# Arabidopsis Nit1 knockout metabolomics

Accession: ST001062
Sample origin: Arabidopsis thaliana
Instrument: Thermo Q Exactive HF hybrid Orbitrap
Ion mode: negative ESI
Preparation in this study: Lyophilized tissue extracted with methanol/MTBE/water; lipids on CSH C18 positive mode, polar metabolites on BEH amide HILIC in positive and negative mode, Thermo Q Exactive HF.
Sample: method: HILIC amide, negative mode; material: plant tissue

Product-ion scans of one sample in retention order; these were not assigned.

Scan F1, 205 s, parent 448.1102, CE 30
**over 60%** 61.987

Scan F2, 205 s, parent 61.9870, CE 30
**over 60%** 61.987

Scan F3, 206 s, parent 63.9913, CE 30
**over 60%** 63.991

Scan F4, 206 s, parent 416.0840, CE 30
**over 60%** 61.987

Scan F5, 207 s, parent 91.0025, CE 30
**over 60%** 52.011 / 59.413 / 76.017

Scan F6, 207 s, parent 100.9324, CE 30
**over 60%** 100.932
**up to 5%** 59.013 / 73.028 / 73.936

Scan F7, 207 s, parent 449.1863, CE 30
**over 60%** 61.987

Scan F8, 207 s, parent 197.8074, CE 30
**over 60%** 162.838 / 197.808
**25 to 60%** 160.841
**5 to 25%** 61.987

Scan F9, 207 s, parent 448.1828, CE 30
**over 60%** 61.987

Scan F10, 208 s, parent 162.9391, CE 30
**over 60%** 61.987
**up to 5%** 59.012

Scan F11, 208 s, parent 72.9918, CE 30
**over 60%** 72.992
**up to 5%** 57.286

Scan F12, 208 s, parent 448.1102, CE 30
**over 60%** 61.987

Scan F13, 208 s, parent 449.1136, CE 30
**over 60%** 61.987

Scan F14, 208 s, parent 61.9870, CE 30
**over 60%** 61.987

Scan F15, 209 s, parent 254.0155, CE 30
**over 60%** 61.987
**5 to 25%** 217.850

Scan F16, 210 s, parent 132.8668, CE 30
**over 60%** 132.867
**up to 5%** 71.013 / 87.044 / 99.076 / 115.003

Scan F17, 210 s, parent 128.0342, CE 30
**over 60%** 128.034
**up to 5%** 82.029

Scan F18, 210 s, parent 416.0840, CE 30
**over 60%** 61.987

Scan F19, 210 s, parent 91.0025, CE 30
**over 60%** 66.628 / 71.065 / 83.143

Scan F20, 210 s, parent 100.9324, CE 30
**over 60%** 100.932
**up to 5%** 59.012 / 73.028

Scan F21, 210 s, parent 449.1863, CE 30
**over 60%** 61.987

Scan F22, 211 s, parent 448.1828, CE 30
**over 60%** 61.987

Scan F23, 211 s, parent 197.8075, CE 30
**over 60%** 162.838 / 197.807
**25 to 60%** 160.841
**up to 5%** 61.987

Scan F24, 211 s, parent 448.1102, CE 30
**over 60%** 61.987

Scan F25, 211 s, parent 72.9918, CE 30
**over 60%** 72.992
**up to 5%** 54.829 / 66.734

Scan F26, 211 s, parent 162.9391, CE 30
**over 60%** 61.987
**5 to 25%** 59.013
**up to 5%** 71.013

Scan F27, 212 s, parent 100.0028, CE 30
**over 60%** 72.992
**up to 5%** 61.990 / 67.887

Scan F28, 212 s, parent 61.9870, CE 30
**over 60%** 61.987

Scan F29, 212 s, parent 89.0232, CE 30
**over 60%** 89.023
**5 to 25%** 59.013 / 71.012

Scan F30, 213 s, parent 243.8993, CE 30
**over 60%** 61.987
**25 to 60%** 197.906 / 243.900
**up to 5%** 72.992

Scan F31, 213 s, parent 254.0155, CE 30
**over 60%** 61.987
**up to 5%** 217.850

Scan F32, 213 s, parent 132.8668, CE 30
**over 60%** 132.867
**up to 5%** 59.013 / 71.013 / 87.044 / 115.003

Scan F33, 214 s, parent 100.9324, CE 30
**over 60%** 100.932
**up to 5%** 73.028 / 89.872 / 94.874

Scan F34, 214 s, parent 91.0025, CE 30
**over 60%** 61.640

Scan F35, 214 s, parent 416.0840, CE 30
**over 60%** 61.987

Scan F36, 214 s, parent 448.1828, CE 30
**over 60%** 61.987

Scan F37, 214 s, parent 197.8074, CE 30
**over 60%** 162.838 / 197.808
**25 to 60%** 160.841
**up to 5%** 61.987

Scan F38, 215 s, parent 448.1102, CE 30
**over 60%** 61.987

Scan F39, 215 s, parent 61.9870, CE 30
**over 60%** 61.987

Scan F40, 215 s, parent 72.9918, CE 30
**over 60%** 72.992
**up to 5%** 53.223

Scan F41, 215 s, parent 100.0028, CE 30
**over 60%** 72.992

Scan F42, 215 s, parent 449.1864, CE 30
**over 60%** 61.987

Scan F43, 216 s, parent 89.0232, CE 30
**over 60%** 89.023
**5 to 25%** 59.013 / 71.013
**up to 5%** 51.318 / 57.187

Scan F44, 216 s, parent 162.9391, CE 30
**over 60%** 61.987
**5 to 25%** 59.013
**up to 5%** 71.013

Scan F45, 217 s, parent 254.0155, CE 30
**over 60%** 61.987

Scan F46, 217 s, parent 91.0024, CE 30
**over 60%** 67.455 / 74.266 / 79.805

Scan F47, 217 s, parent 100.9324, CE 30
**over 60%** 100.932
**up to 5%** 59.012 / 73.028 / 73.995

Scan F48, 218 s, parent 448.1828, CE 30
**over 60%** 61.987

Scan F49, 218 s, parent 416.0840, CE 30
**over 60%** 61.987

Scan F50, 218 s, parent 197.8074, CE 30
**over 60%** 162.838 / 197.807
**25 to 60%** 160.841
**up to 5%** 61.987 / 154.087

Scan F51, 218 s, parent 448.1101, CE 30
**over 60%** 61.987

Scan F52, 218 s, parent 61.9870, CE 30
**over 60%** 61.987

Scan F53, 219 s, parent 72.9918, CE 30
**over 60%** 72.992
**up to 5%** 62.242

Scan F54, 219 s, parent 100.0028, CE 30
**over 60%** 72.992

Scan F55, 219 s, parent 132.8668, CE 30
**over 60%** 132.867
**up to 5%** 71.013 / 94.004 / 112.981 / 115.002

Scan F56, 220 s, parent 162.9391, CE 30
**over 60%** 61.987
**5 to 25%** 59.012
**up to 5%** 71.013

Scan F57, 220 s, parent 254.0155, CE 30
**over 60%** 61.987

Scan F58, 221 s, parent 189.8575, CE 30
**over 60%** 143.864
**25 to 60%** 161.875
**5 to 25%** 61.987 / 117.914 / 189.858
**up to 5%** 175.003

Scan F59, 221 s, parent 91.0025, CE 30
**over 60%** 58.313 / 60.262 / 61.104

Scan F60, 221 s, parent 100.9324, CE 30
**over 60%** 100.932
**up to 5%** 52.033 / 73.028 / 73.995 / 94.894

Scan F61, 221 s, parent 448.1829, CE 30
**over 60%** 61.987

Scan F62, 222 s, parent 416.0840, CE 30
**over 60%** 61.987

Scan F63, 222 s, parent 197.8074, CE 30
**over 60%** 162.838 / 197.808
**25 to 60%** 160.841
**up to 5%** 154.031 / 154.087

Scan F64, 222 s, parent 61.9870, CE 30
**over 60%** 61.987

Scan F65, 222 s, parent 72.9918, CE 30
**over 60%** 72.992

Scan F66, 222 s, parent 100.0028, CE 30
**over 60%** 72.992

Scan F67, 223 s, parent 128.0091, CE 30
**over 60%** 128.010
**5 to 25%** 81.909 / 82.028 / 84.044

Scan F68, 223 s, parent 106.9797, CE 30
**over 60%** 106.980
**25 to 60%** 79.956
**5 to 25%** 80.964

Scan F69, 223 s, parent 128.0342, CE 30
**over 60%** 128.034
**up to 5%** 82.029

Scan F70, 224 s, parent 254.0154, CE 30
**over 60%** 61.987

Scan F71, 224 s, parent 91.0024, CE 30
**over 60%** 61.110 / 79.031 / 85.575

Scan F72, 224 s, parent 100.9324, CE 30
**over 60%** 100.932
**up to 5%** 59.012 / 73.028

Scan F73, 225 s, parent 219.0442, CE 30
**over 60%** 192.033
**5 to 25%** 164.001 / 219.044
**up to 5%** 80.964

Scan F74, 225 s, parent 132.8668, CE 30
**over 60%** 132.867
**up to 5%** 59.012 / 71.013 / 84.885 / 115.002

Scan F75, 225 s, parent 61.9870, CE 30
**over 60%** 61.987

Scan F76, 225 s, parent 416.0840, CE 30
**over 60%** 61.987

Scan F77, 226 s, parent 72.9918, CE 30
**over 60%** 72.992
**up to 5%** 51.559 / 55.606

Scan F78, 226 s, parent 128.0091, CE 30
**over 60%** 128.010
**5 to 25%** 82.029

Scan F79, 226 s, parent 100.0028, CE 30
**over 60%** 72.992

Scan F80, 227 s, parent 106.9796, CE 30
**over 60%** 106.980
**25 to 60%** 79.956
**5 to 25%** 80.964

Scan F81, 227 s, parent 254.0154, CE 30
**over 60%** 61.987
**up to 5%** 173.008 / 217.850

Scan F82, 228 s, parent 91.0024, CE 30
**over 60%** 63.391 / 68.490 / 73.896 / 77.301

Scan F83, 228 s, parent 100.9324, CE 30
**over 60%** 100.932
**up to 5%** 56.948 / 59.012 / 73.028 / 73.994

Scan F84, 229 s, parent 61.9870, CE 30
**over 60%** 61.987

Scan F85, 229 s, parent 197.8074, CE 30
**over 60%** 162.838 / 197.808
**25 to 60%** 160.841
**up to 5%** 154.031

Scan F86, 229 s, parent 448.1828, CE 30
**over 60%** 61.987

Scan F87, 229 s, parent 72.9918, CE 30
**over 60%** 72.992
**up to 5%** 62.426 / 69.548

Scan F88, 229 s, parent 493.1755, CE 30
**over 60%** 106.980
**up to 5%** 79.956

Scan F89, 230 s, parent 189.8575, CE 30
**over 60%** 143.864
**25 to 60%** 161.875
**5 to 25%** 61.987 / 189.858
**up to 5%** 117.914

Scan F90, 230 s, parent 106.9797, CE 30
**over 60%** 106.980
**25 to 60%** 79.956
**5 to 25%** 80.964

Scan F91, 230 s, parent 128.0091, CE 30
**over 60%** 128.010
**5 to 25%** 82.028 / 85.003
